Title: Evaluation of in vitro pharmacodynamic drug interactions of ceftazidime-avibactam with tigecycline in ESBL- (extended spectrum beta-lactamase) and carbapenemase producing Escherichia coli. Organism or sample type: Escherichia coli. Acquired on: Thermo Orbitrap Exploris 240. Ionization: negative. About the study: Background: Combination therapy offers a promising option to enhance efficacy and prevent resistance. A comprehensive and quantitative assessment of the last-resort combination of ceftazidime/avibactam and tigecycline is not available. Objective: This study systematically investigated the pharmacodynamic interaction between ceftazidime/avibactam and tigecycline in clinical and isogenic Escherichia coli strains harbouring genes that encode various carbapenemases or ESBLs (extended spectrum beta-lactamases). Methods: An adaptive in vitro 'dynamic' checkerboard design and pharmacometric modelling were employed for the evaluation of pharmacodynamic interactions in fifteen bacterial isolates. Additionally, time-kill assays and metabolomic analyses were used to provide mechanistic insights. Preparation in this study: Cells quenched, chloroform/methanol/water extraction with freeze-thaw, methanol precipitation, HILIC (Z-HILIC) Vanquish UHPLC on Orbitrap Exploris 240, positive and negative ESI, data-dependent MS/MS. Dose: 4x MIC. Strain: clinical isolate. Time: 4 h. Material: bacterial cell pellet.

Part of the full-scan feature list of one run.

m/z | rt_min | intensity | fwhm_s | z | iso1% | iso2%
146.966 | 6.91 | 1.8e6 | 8 | - | - | -
117.075 | 6.91 | 3.3e5 | 13 | 1 | 7 | -
120.085 | 6.92 | 3.4e5 | 5 | - | - | -
356.172 | 6.92 | 1.5e5 | 17 | 1 | 22 | -
219.066 | 6.92 | 9.8e4 | 16 | - | - | -
179.038 | 6.93 | 1.0e5 | 10 | - | - | -
106.041 | 6.94 | 6.1e5 | 5 | - | - | -
73.030 | 6.95 | 7.5e5 | 28 | - | - | -
136.892 | 6.95 | 2.8e5 | 16 | - | - | -
61.018 | 6.96 | 1.9e6 | 3 | - | - | -
146.966 | 6.97 | 1.7e6 | 10 | - | - | -
194.906 | 6.97 | 1.8e5 | 14 | - | - | -
91.030 | 6.97 | 9.4e4 | 14 | - | - | -
171.067 | 6.98 | 1.5e6 | 6 | 1 | 8 | -
114.056 | 6.98 | 4.2e5 | 3 | - | - | -
65.015 | 6.98 | 2.6e5 | 7 | - | - | -
116.929 | 6.98 | 1.1e5 | 17 | - | - | -
127.077 | 6.98 | 9.2e4 | 6 | - | - | -
135.895 | 6.98 | 9.0e4 | 17 | - | - | -
61.018 | 6.99 | 2.0e6 | 4 | - | - | -
134.895 | 7.00 | 8.3e5 | 6 | - | - | -
357.251 | 7.01 | 2.9e5 | 6 | 1 | 20 | -
291.099 | 7.02 | 1.2e5 | 8 | 1 | 20 | -
116.072 | 7.03 | 2.1e6 | 4 | - | - | -
114.056 | 7.03 | 1.3e6 | 3 | - | - | -
119.073 | 7.03 | 8.8e5 | 3 | - | - | -
313.931 | 7.03 | 1.9e5 | 4 | - | - | -
232.925 | 7.03 | 1.9e5 | 4 | - | - | -
172.958 | 7.03 | 1.6e5 | 11 | - | - | -
179.038 | 7.03 | 1.1e5 | 17 | - | - | -
89.025 | 7.04 | 9.3e5 | 9 | - | - | -
286.912 | 7.04 | 3.3e5 | 4 | - | - | -
210.932 | 7.04 | 2.3e5 | 5 | - | - | -
250.982 | 7.04 | 1.9e5 | 5 | - | - | -
235.954 | 7.04 | 1.5e5 | 5 | - | - | -
288.909 | 7.04 | 1.3e5 | 4 | - | - | -
208.935 | 7.05 | 5.9e5 | 5 | - | - | -
145.051 | 7.05 | 1.7e5 | 4 | - | - | -
278.001 | 7.05 | 1.2e5 | 4 | - | - | -
267.147 | 7.06 | 1.6e6 | 4 | 1 | 12 | -
187.109 | 7.06 | 7.8e5 | 7 | 1 | 9 | -
318.158 | 7.07 | 2.9e5 | 3 | 1 | 17 | -
171.834 | 7.08 | 1.9e5 | 5 | - | - | -
201.076 | 7.11 | 1.3e5 | 10 | - | - | -
116.072 | 7.12 | 1.1e6 | 4 | - | - | -
132.868 | 7.12 | 4.7e5 | 13 | - | - | -
320.173 | 7.12 | 9.1e4 | 7 | 1 | 20 | -
256.934 | 7.13 | 1.3e5 | 6 | - | - | -
196.059 | 7.14 | 1.8e5 | 9 | 1 | 12 | -
199.849 | 7.15 | 1.5e5 | 10 | 1 | 22 | 70
256.068 | 7.15 | 1.3e5 | 9 | - | - | -
156.991 | 7.17 | 7.9e5 | 11 | - | - | -
249.920 | 7.17 | 4.3e5 | 9 | - | - | -
247.923 | 7.17 | 3.8e5 | 9 | - | - | -
254.937 | 7.17 | 2.9e5 | 9 | 1 | 7 | -
234.976 | 7.17 | 2.0e5 | 12 | - | - | -
253.916 | 7.17 | 1.1e5 | 6 | - | - | -
236.971 | 7.17 | 9.4e4 | 11 | - | - | -
244.965 | 7.17 | 8.7e4 | 14 | - | - | -
235.974 | 7.18 | 4.1e5 | 12 | - | - | -
203.023 | 7.18 | 3.0e5 | 16 | 1 | 11 | -
202.026 | 7.18 | 2.4e5 | 13 | - | - | -
240.970 | 7.18 | 2.4e5 | 11 | - | - | -
251.918 | 7.18 | 1.6e5 | 9 | - | - | -
242.967 | 7.18 | 1.4e5 | 9 | - | - | -
118.070 | 7.18 | 1.1e5 | 15 | - | - | -
61.018 | 7.19 | 2.1e6 | 12 | - | - | -
171.834 | 7.19 | 6.5e5 | 6 | - | - | -
283.029 | 7.19 | 8.5e4 | 10 | - | - | -
217.003 | 7.20 | 1.5e6 | 14 | 1 | 7 | 2
195.855 | 7.20 | 5.2e5 | 10 | - | - | -
115.060 | 7.20 | 2.4e5 | 16 | - | - | -
170.828 | 7.20 | 9.0e4 | 6 | - | - | -
201.026 | 7.21 | 2.2e6 | 14 | 1 | 6 | -
134.895 | 7.21 | 1.1e6 | 2 | - | - | -
197.852 | 7.21 | 6.1e5 | 10 | 1 | 8 | 15
209.949 | 7.21 | 3.1e5 | 5 | 1 | 15 | 16
261.893 | 7.21 | 1.4e5 | 6 | - | - | -
367.893 | 7.21 | 1.4e5 | 4 | - | - | -
365.896 | 7.21 | 1.3e5 | 3 | - | - | -
263.890 | 7.21 | 9.9e4 | 4 | - | - | -
173.831 | 7.22 | 6.9e5 | 5 | - | - | -
201.802 | 7.22 | 3.7e5 | 4 | - | - | -
187.861 | 7.22 | 2.1e5 | 5 | - | - | -
193.816 | 7.22 | 2.0e5 | 4 | - | - | -
153.869 | 7.23 | 8.0e5 | 4 | - | - | -
242.927 | 7.23 | 6.1e5 | 4 | - | - | -
155.866 | 7.23 | 5.3e5 | 4 | - | - | -
137.105 | 7.23 | 5.2e5 | 24 | - | - | -
244.924 | 7.23 | 4.2e5 | 4 | - | - | -
247.944 | 7.23 | 3.7e5 | 4 | - | - | -
174.840 | 7.23 | 2.8e5 | 4 | - | - | -
172.842 | 7.23 | 2.7e5 | 5 | - | - | -
189.858 | 7.23 | 1.1e5 | 6 | - | - | -
134.895 | 7.24 | 1.9e6 | 10 | - | - | -
132.868 | 7.24 | 9.8e5 | 11 | - | - | -
134.865 | 7.24 | 4.6e5 | 17 | - | - | -
249.941 | 7.24 | 2.6e5 | 4 | - | - | -
134.866 | 7.24 | 2.6e5 | 16 | - | - | -
136.863 | 7.24 | 2.4e5 | 11 | - | - | -
190.859 | 7.24 | 1.7e5 | 8 | - | - | -
192.856 | 7.24 | 1.3e5 | 6 | - | - | -
154.869 | 7.24 | 1.3e5 | 4 | - | - | -
164.836 | 7.25 | 1.3e6 | 7 | - | - | -
182.930 | 7.25 | 7.9e5 | 11 | 1 | 13 | 36
136.892 | 7.25 | 5.1e5 | 11 | - | - | -
92.928 | 7.25 | 4.1e5 | 4 | - | - | -
175.828 | 7.25 | 3.9e5 | 9 | - | - | -
166.833 | 7.25 | 1.1e5 | 3 | - | - | -
157.863 | 7.25 | 9.0e4 | 5 | - | - | -
176.826 | 7.26 | 1.9e6 | 8 | - | - | -
185.057 | 7.26 | 9.1e5 | 4 | - | - | -
169.834 | 7.26 | 3.1e5 | 5 | - | - | -
167.837 | 7.26 | 2.6e5 | 6 | - | - | -
235.049 | 7.26 | 2.1e5 | 3 | - | - | -
119.947 | 7.26 | 2.1e5 | 43 | - | - | -
259.816 | 7.26 | 1.7e5 | 8 | - | - | -
208.029 | 7.26 | 1.6e5 | 3 | - | - | -
269.140 | 7.26 | 1.2e5 | 6 | - | - | -
133.992 | 7.26 | 1.1e5 | 9 | - | - | -
174.827 | 7.27 | 1.7e6 | 8 | - | - | -
291.099 | 7.27 | 1.1e6 | 4 | 1 | 14 | -
257.819 | 7.27 | 6.3e5 | 6 | - | - | -
255.822 | 7.27 | 5.3e5 | 8 | - | - | -
197.057 | 7.27 | 3.2e5 | 4 | - | - | -
313.096 | 7.27 | 1.8e5 | 4 | - | - | -
189.862 | 7.27 | 1.4e5 | 4 | - | - | -
96.970 | 7.27 | 1.3e5 | 6 | - | - | -
319.008 | 7.28 | 3.8e5 | 6 | - | - | -
327.076 | 7.28 | 3.2e5 | 4 | 1 | 18 | 38
225.088 | 7.28 | 2.2e5 | 4 | - | - | -
178.823 | 7.28 | 2.2e5 | 6 | - | - | -
321.005 | 7.28 | 2.2e5 | 4 | - | - | -
135.895 | 7.28 | 2.0e5 | 10 | - | - | -
158.939 | 7.28 | 1.7e5 | 6 | - | - | -
188.093 | 7.28 | 1.4e5 | 4 | - | - | -
171.832 | 7.28 | 1.0e5 | 4 | - | - | -
386.055 | 7.28 | 9.5e4 | 4 | - | - | -
191.858 | 7.28 | 8.5e4 | 3 | - | - | -
130.889 | 7.29 | 1.0e6 | 3 | - | - | -
265.038 | 7.29 | 9.8e5 | 4 | - | - | -
215.033 | 7.29 | 9.1e5 | 5 | 1 | 6 | 37
329.153 | 7.29 | 8.9e5 | 6 | 1 | 21 | 32
173.004 | 7.29 | 8.9e5 | 4 | - | - | -
241.031 | 7.29 | 7.3e5 | 5 | 1 | 10 | 36
387.052 | 7.29 | 3.7e5 | 4 | 1 | 21 | 41
241.929 | 7.29 | 3.7e5 | 4 | - | - | -
194.906 | 7.29 | 3.0e5 | 6 | - | - | -
243.926 | 7.29 | 2.9e5 | 3 | - | - | -
299.972 | 7.29 | 2.8e5 | 4 | - | - | -
328.169 | 7.29 | 2.8e5 | 5 | 1 | 20 | 37
246.946 | 7.29 | 2.6e5 | 3 | - | - | -
264.041 | 7.29 | 2.5e5 | 4 | - | - | -
130.957 | 7.29 | 2.0e5 | 5 | - | - | -
236.106 | 7.29 | 1.9e5 | 7 | 1 | 19 | -
160.062 | 7.29 | 1.9e5 | 4 | - | - | -
248.943 | 7.29 | 1.6e5 | 3 | - | - | -
325.005 | 7.29 | 1.6e5 | 4 | - | - | -
301.968 | 7.29 | 1.5e5 | 6 | - | - | -
170.863 | 7.29 | 1.5e5 | 6 | - | - | -
146.046 | 7.29 | 1.5e5 | 6 | - | - | -
280.938 | 7.29 | 1.4e5 | 6 | - | - | -
319.025 | 7.29 | 1.4e5 | 4 | - | - | -
251.981 | 7.29 | 1.4e5 | 6 | - | - | -
324.945 | 7.29 | 1.2e5 | 7 | - | - | -
171.066 | 7.29 | 1.1e5 | 6 | - | - | -
245.922 | 7.29 | 1.1e5 | 3 | - | - | -
221.031 | 7.29 | 1.0e5 | 4 | - | - | -
266.037 | 7.29 | 1.0e5 | 4 | - | - | -
302.965 | 7.29 | 8.7e4 | 4 | - | - | -
63.993 | 7.29 | 8.7e4 | 6 | - | - | -
276.978 | 7.30 | 2.0e6 | 5 | - | - | -
210.932 | 7.30 | 1.9e6 | 6 | - | - | -
166.835 | 7.30 | 1.6e6 | 6 | - | - | -
250.982 | 7.30 | 1.3e6 | 6 | - | - | -
161.842 | 7.30 | 1.1e6 | 6 | - | - | -
159.845 | 7.30 | 1.0e6 | 6 | - | - | -
166.837 | 7.30 | 9.0e5 | 5 | - | - | -
128.035 | 7.30 | 8.8e5 | 4 | 1 | 6 | -
300.968 | 7.30 | 8.7e5 | 5 | - | - | -
168.833 | 7.30 | 7.8e5 | 5 | - | - | -
278.975 | 7.30 | 5.6e5 | 5 | - | - | -
252.979 | 7.30 | 5.3e5 | 5 | - | - | -
152.937 | 7.30 | 4.5e5 | 8 | - | - | -
220.971 | 7.30 | 4.5e5 | 6 | - | - | -
170.836 | 7.30 | 4.1e5 | 4 | - | - | -
241.001 | 7.30 | 2.3e5 | 6 | - | - | -
196.994 | 7.30 | 2.2e5 | 6 | - | - | -
313.909 | 7.30 | 2.1e5 | 23 | - | - | -
136.863 | 7.30 | 2.0e5 | 8 | - | - | -
222.968 | 7.30 | 1.8e5 | 7 | - | - | -
422.982 | 7.30 | 1.5e5 | 5 | 1 | 37 | 45
221.155 | 7.30 | 1.4e5 | 7 | - | - | -
213.125 | 7.30 | 1.3e5 | 9 | - | - | -
253.145 | 7.30 | 1.2e5 | 8 | - | - | -
283.048 | 7.30 | 1.2e5 | 5 | - | - | -
360.935 | 7.30 | 1.2e5 | 5 | - | - | -
168.842 | 7.30 | 1.2e5 | 4 | - | - | -
369.012 | 7.30 | 1.2e5 | 3 | - | - | -
212.929 | 7.30 | 1.1e5 | 6 | - | - | -
186.114 | 7.30 | 9.4e4 | 6 | - | - | -
92.928 | 7.31 | 1.4e6 | 10 | - | - | -
94.925 | 7.31 | 9.1e5 | 6 | - | - | -
207.979 | 7.31 | 8.4e5 | 4 | 1 | 15 | 96
212.996 | 7.31 | 5.8e5 | 4 | 1 | 17 | 102
209.934 | 7.31 | 5.4e5 | 5 | 1 | 16 | 37
275.982 | 7.31 | 4.0e5 | 5 | - | - | -
154.934 | 7.31 | 3.2e5 | 16 | 1 | 15 | 27
277.978 | 7.31 | 2.9e5 | 5 | 1 | 15 | 22
222.991 | 7.31 | 2.9e5 | 5 | - | - | -
174.964 | 7.31 | 2.5e5 | 5 | - | - | -
440.992 | 7.31 | 2.0e5 | 4 | 1 | 23 | 41
211.973 | 7.31 | 1.6e5 | 5 | - | - | -
354.956 | 7.31 | 1.3e5 | 5 | - | - | -
179.956 | 7.31 | 1.2e5 | 5 | - | - | -
404.942 | 7.31 | 1.1e5 | 6 | - | - | -
344.975 | 7.31 | 1.0e5 | 5 | - | - | -
234.998 | 7.31 | 8.8e4 | 4 | - | - | -
60.017 | 7.32 | 2.0e6 | 2 | - | - | -
61.018 | 7.32 | 1.9e6 | 8 | - | - | -
155.911 | 7.32 | 1.8e6 | 7 | 1 | 15 | 91
119.073 | 7.32 | 1.7e6 | 8 | - | - | -
336.899 | 7.32 | 2.5e5 | 21 | - | - | -
166.984 | 7.32 | 2.1e5 | 7 | - | - | -
216.990 | 7.32 | 1.3e5 | 4 | - | - | -
312.909 | 7.33 | 9.1e5 | 22 | - | - | -
286.912 | 7.33 | 5.8e5 | 8 | - | - | -
314.906 | 7.33 | 3.6e5 | 23 | 1 | 21 | 17
288.909 | 7.33 | 2.5e5 | 23 | - | - | -
311.912 | 7.33 | 2.5e5 | 22 | - | - | -
144.870 | 7.33 | 2.3e5 | 21 | - | - | -
234.931 | 7.33 | 2.1e5 | 22 | - | - | -
168.914 | 7.33 | 1.9e5 | 34 | - | - | -
251.945 | 7.33 | 1.7e5 | 21 | - | - | -
170.911 | 7.33 | 1.2e5 | 33 | - | - | -
155.911 | 7.34 | 2.0e6 | 2 | 1 | 13 | 81
61.018 | 7.34 | 1.7e6 | 2 | - | - | -
132.887 | 7.34 | 1.4e6 | 11 | 1 | 11 | 14
203.104 | 7.34 | 6.0e5 | 6 | 1 | 9 | -
252.942 | 7.34 | 5.5e5 | 22 | - | - | -
159.906 | 7.34 | 4.0e5 | 10 | - | - | -
146.867 | 7.34 | 2.2e5 | 21 | - | - | -
148.864 | 7.34 | 9.2e4 | 15 | - | - | -
227.140 | 7.35 | 8.6e4 | 9 | - | - | -
173.093 | 7.38 | 1.3e5 | 6 | - | - | -
281.115 | 7.43 | 1.1e5 | 5 | - | - | -
164.840 | 7.44 | 1.4e6 | 9 | - | - | -
258.921 | 7.46 | 7.0e5 | 21 | - | - | -
276.932 | 7.46 | 5.5e5 | 20 | - | - | -
216.965 | 7.46 | 8.5e4 | 22 | - | - | -
199.954 | 7.47 | 1.7e5 | 21 | - | - | -
275.935 | 7.47 | 1.3e5 | 21 | - | - | -
94.925 | 7.48 | 9.9e5 | 10 | - | - | -
197.958 | 7.49 | 3.6e5 | 21 | - | - | -
133.052 | 7.49 | 2.7e5 | 3 | - | - | -
200.951 | 7.49 | 1.1e5 | 19 | - | - | -
198.955 | 7.50 | 1.5e6 | 21 | - | - | -
280.010 | 7.50 | 7.5e5 | 12 | - | - | -
282.007 | 7.50 | 5.7e5 | 12 | 1 | 13 | 25
176.826 | 7.50 | 4.6e5 | 4 | - | - | -
257.925 | 7.50 | 2.1e5 | 19 | - | - | -
259.921 | 7.50 | 1.2e5 | 19 | - | - | -
250.945 | 7.50 | 1.1e5 | 21 | - | - | -
275.987 | 7.50 | 1.0e5 | 11 | - | - | -
60.017 | 7.51 | 1.1e6 | 2 | - | - | -
173.831 | 7.51 | 3.5e5 | 4 | - | - | -
313.960 | 7.51 | 2.1e5 | 8 | - | - | -
267.146 | 7.51 | 1.4e5 | 11 | - | - | -
237.088 | 7.51 | 1.2e5 | 5 | - | - | -
180.067 | 7.52 | 1.5e6 | 8 | - | - | -
197.057 | 7.52 | 4.0e5 | 5 | - | - | -
315.957 | 7.52 | 1.7e5 | 8 | - | - | -
308.938 | 7.52 | 1.3e5 | 8 | - | - | -
169.060 | 7.52 | 1.1e5 | 9 | - | - | -
321.951 | 7.52 | 9.2e4 | 6 | - | - | -
164.012 | 7.52 | 8.9e4 | 7 | - | - | -
314.958 | 7.53 | 7.3e5 | 8 | - | - | -
222.064 | 7.53 | 6.1e5 | 8 | - | - | -
185.084 | 7.53 | 4.2e5 | 8 | - | - | -
203.104 | 7.53 | 3.8e5 | 6 | 1 | 9 | -
260.020 | 7.53 | 2.1e5 | 8 | - | - | -
244.046 | 7.53 | 1.6e5 | 8 | - | - | -
431.127 | 7.53 | 1.4e5 | 7 | - | - | -
70.946 | 7.53 | 1.4e5 | 18 | - | - | -
72.943 | 7.54 | 1.3e5 | 15 | - | - | -
61.018 | 7.55 | 1.0e6 | 3 | - | - | -
316.955 | 7.55 | 4.8e5 | 8 | - | - | -
133.052 | 7.55 | 4.2e5 | 4 | - | - | -
251.104 | 7.55 | 2.9e5 | 6 | 1 | 14 | -
224.061 | 7.55 | 2.2e5 | 8 | - | - | -
181.070 | 7.55 | 1.4e5 | 8 | - | - | -
273.990 | 7.55 | 1.2e5 | 11 | - | - | -
319.954 | 7.55 | 8.8e4 | 6 | - | - | -
236.928 | 7.55 | 8.5e4 | 21 | - | - | -
94.925 | 7.56 | 1.0e6 | 8 | - | - | -
199.046 | 7.56 | 2.1e5 | 13 | - | - | -
277.120 | 7.56 | 1.9e5 | 6 | - | - | -
231.072 | 7.56 | 1.3e5 | 8 | - | - | -
306.077 | 7.56 | 1.0e5 | 21 | - | - | -
281.010 | 7.56 | 9.8e4 | 11 | - | - | -
185.057 | 7.57 | 5.9e5 | 6 | 1 | 10 | -
96.922 | 7.57 | 1.6e5 | 23 | - | - | -
380.906 | 7.57 | 1.2e5 | 21 | - | - | -
92.928 | 7.59 | 1.6e6 | 13 | - | - | -
89.025 | 7.59 | 1.2e6 | 29 | - | - | -
329.923 | 7.59 | 2.9e5 | 21 | - | - | -
154.948 | 7.59 | 2.3e5 | 21 | - | - | -
253.942 | 7.59 | 1.0e5 | 21 | - | - | -
102.020 | 7.59 | 8.6e4 | 14 | - | - | -
173.958 | 7.60 | 1.0e5 | 8 | - | - | -
330.919 | 7.61 | 1.1e6 | 21 | 1 | 26 | 40
172.958 | 7.61 | 7.0e5 | 23 | - | - | -
232.925 | 7.61 | 5.4e5 | 23 | - | - | -
268.902 | 7.61 | 1.1e5 | 17 | - | - | -
277.932 | 7.61 | 1.0e5 | 19 | - | - | -
164.840 | 7.62 | 2.0e6 | 12 | - | - | -
167.835 | 7.62 | 1.4e6 | 21 | - | - | -
132.868 | 7.62 | 5.2e5 | 4 | - | - | -
146.046 | 7.62 | 2.9e5 | 6 | - | - | -
223.044 | 7.62 | 1.2e5 | 3 | - | - | -
364.890 | 7.62 | 8.5e4 | 9 | - | - | -
166.835 | 7.63 | 7.1e5 | 11 | - | - | -
224.041 | 7.63 | 4.4e5 | 3 | - | - | -
115.040 | 7.63 | 1.5e5 | 16 | - | - | -
136.863 | 7.63 | 1.5e5 | 6 | - | - | -
302.018 | 7.63 | 1.2e5 | 4 | - | - | -
217.020 | 7.63 | 1.2e5 | 12 | - | - | -
60.017 | 7.64 | 2.0e6 | 2 | 1 | 2 | -
159.906 | 7.64 | 7.5e5 | 4 | - | - | -
158.041 | 7.64 | 7.3e5 | 2 | 1 | 8 | -
249.127 | 7.66 | 1.6e5 | 6 | - | - | -
116.973 | 7.66 | 1.1e5 | 30 | - | - | -
169.834 | 7.66 | 1.1e5 | 17 | - | - | -
185.928 | 7.66 | 1.1e5 | 3 | - | - | -
170.092 | 7.67 | 6.9e5 | 30 | 1 | 4 | -
166.836 | 7.67 | 6.5e5 | 10 | - | - | -
158.909 | 7.67 | 3.5e5 | 9 | 1 | 9 | -
158.847 | 7.67 | 3.1e5 | 10 | - | - | -
161.903 | 7.67 | 8.6e4 | 7 | - | - | -
174.829 | 7.68 | 2.2e6 | 13 | - | - | -
60.017 | 7.68 | 2.2e6 | 4 | 1 | 2 | -
61.018 | 7.68 | 1.6e6 | 9 | - | - | -
159.906 | 7.68 | 8.9e5 | 6 | - | - | -
176.826 | 7.68 | 7.3e5 | 13 | - | - | -
217.003 | 7.68 | 5.2e5 | 11 | 1 | 9 | -
173.831 | 7.68 | 5.2e5 | 6 | - | - | -
265.075 | 7.68 | 1.7e5 | 11 | - | - | -
179.956 | 7.68 | 1.5e5 | 8 | - | - | -
164.072 | 7.68 | 1.5e5 | 28 | - | - | -
136.863 | 7.68 | 1.3e5 | 2 | - | - | -
235.974 | 7.68 | 1.2e5 | 10 | - | - | -
209.949 | 7.69 | 2.2e6 | 4 | 1 | 12 | 14
255.822 | 7.69 | 8.4e5 | 5 | - | - | -
257.819 | 7.69 | 7.8e5 | 5 | - | - | -
141.017 | 7.69 | 7.3e5 | 9 | - | - | -
259.816 | 7.69 | 2.8e5 | 5 | - | - | -
186.925 | 7.69 | 2.2e5 | 5 | - | - | -
219.846 | 7.69 | 2.0e5 | 5 | - | - | -
203.023 | 7.69 | 1.4e5 | 11 | - | - | -
221.843 | 7.69 | 1.4e5 | 5 | - | - | -
297.244 | 7.69 | 1.2e5 | 31 | - | - | -
128.892 | 7.70 | 1.2e6 | 4 | - | - | -
180.088 | 7.70 | 7.3e5 | 4 | 1 | 6 | -
156.991 | 7.70 | 2.0e5 | 10 | - | - | -
192.959 | 7.70 | 1.8e5 | 35 | - | - | -
167.837 | 7.70 | 9.5e4 | 22 | - | - | -
123.902 | 7.70 | 9.2e4 | 8 | - | - | -
60.017 | 7.71 | 2.0e6 | 5 | 1 | 2 | -
202.026 | 7.71 | 1.1e5 | 11 | 1 | 24 | -
128.892 | 7.74 | 2.1e6 | 6 | - | - | -
209.934 | 7.74 | 1.1e5 | 4 | - | - | -
106.041 | 7.74 | 1.1e5 | 21 | - | - | -
117.019 | 7.75 | 1.8e6 | 3 | - | - | -
172.958 | 7.75 | 3.0e5 | 6 | - | - | -
224.041 | 7.75 | 2.2e5 | 4 | - | - | -
133.052 | 7.75 | 1.9e5 | 4 | - | - | -
276.978 | 7.75 | 1.7e5 | 4 | - | - | -
330.919 | 7.76 | 5.1e5 | 4 | 1 | 26 | 46
312.909 | 7.76 | 3.4e5 | 4 | 1 | 24 | 40
329.923 | 7.76 | 1.3e5 | 4 | - | - | -
60.017 | 7.77 | 1.4e6 | 3 | 1 | 3 | -
75.009 | 7.79 | 5.1e5 | 25 | - | - | -
140.976 | 7.80 | 1.3e5 | 10 | - | - | -
142.973 | 7.80 | 1.2e5 | 10 | - | - | -
60.017 | 7.81 | 3.4e5 | 3 | - | - | -
70.946 | 7.81 | 2.5e5 | 10 | - | - | -
72.943 | 7.81 | 2.1e5 | 9 | - | - | -
215.129 | 7.81 | 1.3e5 | 12 | 1 | 13 | -
195.976 | 7.81 | 8.6e4 | 8 | - | - | -
131.035 | 7.82 | 5.0e5 | 5 | 1 | 8 | -
173.082 | 7.82 | 4.0e5 | 13 | 1 | 10 | -
201.113 | 7.82 | 1.4e5 | 13 | - | - | -
187.098 | 7.83 | 4.8e5 | 14 | 1 | 10 | -
116.035 | 7.83 | 4.6e5 | 17 | 1 | 16 | 12
145.051 | 7.83 | 4.2e5 | 12 | - | - | -
121.033 | 7.83 | 1.7e5 | 10 | - | - | -
164.012 | 7.83 | 1.2e5 | 6 | - | - | -
73.030 | 7.84 | 1.0e6 | 14 | 1 | 3 | -
133.052 | 7.84 | 6.3e5 | 10 | - | - | -
159.067 | 7.84 | 2.3e5 | 14 | - | - | -
